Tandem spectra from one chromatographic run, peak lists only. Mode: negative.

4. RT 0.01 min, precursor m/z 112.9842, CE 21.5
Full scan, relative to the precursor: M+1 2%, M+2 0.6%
68.994(1.000),
112.984(0.102)

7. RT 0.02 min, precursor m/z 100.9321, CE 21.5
83.930(0.009),
100.932(1.000)

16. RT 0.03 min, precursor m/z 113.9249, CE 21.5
68.994(0.115),
69.998(0.083),
97.930(0.097),
113.925(1.000)

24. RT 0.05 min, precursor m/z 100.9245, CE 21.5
82.895(0.005),
83.929(0.005),
100.924(1.000)

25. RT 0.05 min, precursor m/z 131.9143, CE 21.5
99.924(0.311),
100.932(0.071),
115.919(1.000)

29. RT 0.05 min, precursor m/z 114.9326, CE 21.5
71.021(0.057),
97.930(0.098),
99.924(0.585),
114.933(1.000)

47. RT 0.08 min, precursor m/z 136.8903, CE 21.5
86.989(0.035),
93.033(0.044),
136.890(1.000)

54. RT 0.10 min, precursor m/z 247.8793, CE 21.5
118.922(0.069),
134.894(0.117),
151.954(0.050),
212.910(1.000)

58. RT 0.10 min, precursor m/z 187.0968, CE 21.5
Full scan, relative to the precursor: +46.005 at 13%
97.930(0.195),
98.938(0.237),
99.924(0.177),
113.925(0.618),
115.919(0.063),
125.096(0.523),
142.927(0.229),
165.174(0.047),
187.097(1.000)

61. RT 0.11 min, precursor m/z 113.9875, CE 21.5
68.003(0.114),
68.994(0.828),
69.997(0.403),
97.930(1.000),
111.900(0.113),
113.988(0.164)

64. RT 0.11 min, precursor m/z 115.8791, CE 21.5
99.924(1.000)

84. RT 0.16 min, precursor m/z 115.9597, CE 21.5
99.924(1.000),
115.961(0.058)

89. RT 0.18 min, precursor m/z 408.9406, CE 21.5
53.074(0.489),
56.907(0.475),
56.993(0.532),
110.889(0.455),
115.919(0.583),
144.922(1.000),
260.047(0.495),
273.052(0.515),
288.254(0.472)

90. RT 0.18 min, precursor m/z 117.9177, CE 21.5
99.924(0.972),
100.924(0.282),
101.923(0.092),
117.918(1.000)

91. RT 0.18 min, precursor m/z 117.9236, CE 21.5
99.924(0.268),
100.924(0.076),
101.923(0.027),
117.927(1.000)

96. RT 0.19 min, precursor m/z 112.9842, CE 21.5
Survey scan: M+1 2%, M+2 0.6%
68.994(1.000),
112.984(0.102)

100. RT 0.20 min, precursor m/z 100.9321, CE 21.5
83.929(0.009),
100.932(1.000)

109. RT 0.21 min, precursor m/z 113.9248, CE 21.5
68.994(0.116),
69.998(0.112),
97.930(0.140),
113.925(1.000)

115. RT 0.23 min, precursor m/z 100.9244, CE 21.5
99.924(0.485),
100.899(0.006),
100.924(0.696),
100.932(1.000)

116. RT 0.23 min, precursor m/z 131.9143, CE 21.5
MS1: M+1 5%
99.924(0.214),
100.932(0.058),
115.919(1.000)

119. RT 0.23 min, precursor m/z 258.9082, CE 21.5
99.924(0.050),
200.858(1.000)

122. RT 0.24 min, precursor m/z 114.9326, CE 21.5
68.994(0.031),
71.019(0.045),
71.024(0.042),
97.930(0.085),
99.924(0.624),
114.933(1.000)

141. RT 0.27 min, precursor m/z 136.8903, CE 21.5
93.033(0.081),
93.044(0.024),
136.890(1.000)

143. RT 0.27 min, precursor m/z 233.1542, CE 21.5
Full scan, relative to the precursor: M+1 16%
60.033(0.023),
166.083(0.024),
173.124(0.026),
233.154(1.000)

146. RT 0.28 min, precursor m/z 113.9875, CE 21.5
67.035(0.111),
68.994(0.918),
69.998(0.801),
80.934(0.115),
96.878(0.112),
97.930(1.000),
113.987(0.214)

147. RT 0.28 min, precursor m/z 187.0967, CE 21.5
97.930(0.129),
98.938(0.175),
99.925(0.116),
113.925(0.373),
125.096(0.429),
130.968(0.055),
140.074(0.051),
142.928(0.108),
187.097(1.000)

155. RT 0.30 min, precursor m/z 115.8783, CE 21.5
71.200(0.105),
99.924(1.000),
115.879(0.061)

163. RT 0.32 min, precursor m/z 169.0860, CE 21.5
68.006(0.079),
71.049(0.112),
90.949(0.104),
103.877(0.083),
125.096(1.000),
134.894(0.474),
169.086(0.339)

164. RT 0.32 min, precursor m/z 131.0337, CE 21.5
62.970(0.063),
71.054(0.269),
87.044(0.253),
99.924(1.000),
113.925(0.951),
131.034(0.128)

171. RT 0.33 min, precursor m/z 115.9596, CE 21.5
70.873(0.171),
99.924(1.000)

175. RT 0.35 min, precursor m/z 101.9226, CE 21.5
99.924(1.000),
101.923(0.295)

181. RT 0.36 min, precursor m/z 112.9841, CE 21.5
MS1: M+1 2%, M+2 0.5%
68.994(1.000),
112.984(0.097)

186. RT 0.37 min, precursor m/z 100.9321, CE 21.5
99.924(0.423),
100.897(0.006),
100.903(0.006),
100.924(0.600),
100.932(1.000),
100.956(0.006),
100.964(0.009)

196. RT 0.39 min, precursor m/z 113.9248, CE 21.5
53.013(0.016),
55.040(0.014),
68.994(0.090),
69.998(0.110),
95.124(0.016),
97.930(0.116),
105.019(0.015),
113.925(1.000)

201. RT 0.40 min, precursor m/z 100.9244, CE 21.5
99.924(0.445),
100.925(0.620),
100.932(1.000),
100.963(0.008)

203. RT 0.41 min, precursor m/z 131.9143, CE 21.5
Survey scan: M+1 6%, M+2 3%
99.924(0.181),
100.932(0.055),
115.919(1.000)

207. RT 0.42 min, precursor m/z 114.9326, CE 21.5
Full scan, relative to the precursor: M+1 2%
68.994(0.053),
97.930(0.097),
99.924(0.561),
114.933(1.000)

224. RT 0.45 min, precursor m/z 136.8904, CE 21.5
70.067(0.020),
77.885(0.021),
93.033(0.062),
93.045(0.028),
136.890(1.000)

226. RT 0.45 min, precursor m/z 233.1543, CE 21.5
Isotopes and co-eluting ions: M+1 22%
88.875(0.021),
140.967(0.022),
159.065(0.021),
188.941(0.033),
197.856(0.029),
233.154(1.000)

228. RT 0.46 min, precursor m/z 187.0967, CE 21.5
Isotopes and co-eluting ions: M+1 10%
97.930(0.127),
98.938(0.117),
99.924(0.096),
113.925(0.312),
125.096(0.378),
142.927(0.066),
159.894(0.067),
187.097(1.000)

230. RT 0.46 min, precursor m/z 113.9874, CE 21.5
68.994(1.000),
69.998(0.675),
97.930(0.866)

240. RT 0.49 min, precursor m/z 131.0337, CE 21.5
70.025(0.323),
70.029(0.505),
85.064(0.093),
86.933(0.080),
87.044(0.213),
99.924(1.000),
113.925(0.927),
131.034(0.134)

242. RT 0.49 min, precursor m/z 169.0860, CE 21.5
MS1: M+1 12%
125.096(1.000),
134.893(0.337),
169.087(0.376)

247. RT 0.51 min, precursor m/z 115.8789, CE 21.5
99.924(1.000),
115.882(0.065)

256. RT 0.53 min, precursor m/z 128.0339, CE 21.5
71.200(0.509),
86.883(0.122),
98.149(0.127),
128.034(1.000)

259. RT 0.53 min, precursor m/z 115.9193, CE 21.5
99.924(0.103),
115.919(1.000)

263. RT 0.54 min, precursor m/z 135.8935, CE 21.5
62.929(0.052),
99.924(0.243),
104.023(0.060),
135.893(1.000)

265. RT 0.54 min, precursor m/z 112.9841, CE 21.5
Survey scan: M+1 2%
68.994(1.000),
112.984(0.104)

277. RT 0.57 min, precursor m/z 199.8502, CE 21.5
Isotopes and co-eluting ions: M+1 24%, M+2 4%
99.924(0.025),
199.850(1.000)

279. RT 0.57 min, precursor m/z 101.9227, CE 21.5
99.924(1.000),
101.922(0.284)

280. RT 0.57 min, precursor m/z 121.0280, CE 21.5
52.392(0.060),
71.200(0.266),
71.204(0.132),
74.414(0.069),
121.028(1.000)

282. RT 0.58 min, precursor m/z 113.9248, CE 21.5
54.998(0.018),
68.994(0.277),
69.998(0.217),
97.930(0.134),
113.925(1.000)

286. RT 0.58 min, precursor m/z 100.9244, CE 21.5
83.929(0.014),
100.924(1.000)

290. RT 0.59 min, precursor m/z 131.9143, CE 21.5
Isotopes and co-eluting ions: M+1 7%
70.896(0.078),
99.924(0.201),
100.932(0.074),
115.919(1.000)

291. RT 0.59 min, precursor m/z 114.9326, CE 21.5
68.994(0.084),
97.930(0.097),
99.924(0.652),
114.933(1.000)

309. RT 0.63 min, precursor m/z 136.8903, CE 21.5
50.969(0.018),
93.033(0.063),
93.044(0.030),
136.890(1.000)

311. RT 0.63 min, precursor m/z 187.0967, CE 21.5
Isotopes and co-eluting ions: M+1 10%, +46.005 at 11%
81.875(0.034),
97.930(0.065),
98.938(0.099),
99.924(0.094),
113.925(0.285),
125.096(0.402),
126.099(0.041),
142.928(0.079),
143.897(0.043),
187.097(1.000)

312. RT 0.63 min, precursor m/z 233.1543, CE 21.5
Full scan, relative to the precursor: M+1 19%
74.997(0.024),
137.992(0.026),
155.094(0.028),
233.154(1.000)

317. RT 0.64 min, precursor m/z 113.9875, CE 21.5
68.994(1.000),
69.997(0.789),
74.987(0.099),
97.930(0.793),
113.988(0.225)

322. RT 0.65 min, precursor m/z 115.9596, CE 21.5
71.201(0.094),
99.924(1.000),
115.958(0.059)

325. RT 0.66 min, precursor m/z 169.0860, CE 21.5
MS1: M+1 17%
125.096(1.000),
134.893(0.347),
140.929(0.111),
169.086(0.471)

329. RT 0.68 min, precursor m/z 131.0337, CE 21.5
70.027(0.073),
87.043(0.252),
99.924(0.736),
113.925(1.000)

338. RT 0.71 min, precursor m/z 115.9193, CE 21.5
99.924(0.106),
115.919(1.000)

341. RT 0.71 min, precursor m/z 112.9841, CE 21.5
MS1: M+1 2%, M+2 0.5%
68.994(1.000),
112.984(0.103)

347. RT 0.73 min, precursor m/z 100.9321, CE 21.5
83.929(0.007),
100.932(1.000)

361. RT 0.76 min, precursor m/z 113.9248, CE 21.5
68.994(0.229),
69.998(0.210),
70.020(0.187),
97.930(0.127),
113.925(1.000)

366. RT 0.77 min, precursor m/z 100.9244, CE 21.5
83.930(0.010),
100.924(1.000)

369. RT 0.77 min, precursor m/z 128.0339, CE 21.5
51.568(0.140),
66.373(0.152),
70.785(0.583),
70.789(0.255),
82.807(0.132),
103.307(0.134),
109.757(0.133),
128.034(1.000)

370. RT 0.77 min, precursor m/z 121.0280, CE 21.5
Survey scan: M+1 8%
56.037(0.045),
105.888(0.060),
121.028(1.000)

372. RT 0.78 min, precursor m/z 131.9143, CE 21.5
70.894(0.116),
99.924(0.221),
100.932(0.059),
115.919(1.000)

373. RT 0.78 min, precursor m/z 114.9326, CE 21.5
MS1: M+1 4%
68.994(0.058),
97.930(0.060),
99.924(0.656),
114.933(1.000)

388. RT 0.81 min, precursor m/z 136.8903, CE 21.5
67.000(0.022),
93.033(0.073),
93.044(0.043),
104.072(0.022),
127.863(0.028),
130.877(0.024),
136.890(1.000)

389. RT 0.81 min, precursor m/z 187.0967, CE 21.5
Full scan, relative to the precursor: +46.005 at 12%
97.930(0.021),
98.937(0.034),
99.924(0.029),
113.925(0.126),
125.096(0.438),
142.928(0.030),
187.097(1.000)

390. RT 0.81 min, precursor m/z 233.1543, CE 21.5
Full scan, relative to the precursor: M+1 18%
69.027(0.028),
69.039(0.025),
89.022(0.027),
174.038(0.025),
233.154(1.000)

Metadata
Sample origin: Solanum lycopersicum
MS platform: Thermo Q Exactive Plus Orbitrap
Preparation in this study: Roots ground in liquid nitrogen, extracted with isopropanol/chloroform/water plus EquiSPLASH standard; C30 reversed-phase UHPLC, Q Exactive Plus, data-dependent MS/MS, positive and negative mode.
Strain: Moneymaker
Treatment: hypoxia (48 h waterlogging)
Material: roots
Extract: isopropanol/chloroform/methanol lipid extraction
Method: C30 reversed phase, negative mode
Project: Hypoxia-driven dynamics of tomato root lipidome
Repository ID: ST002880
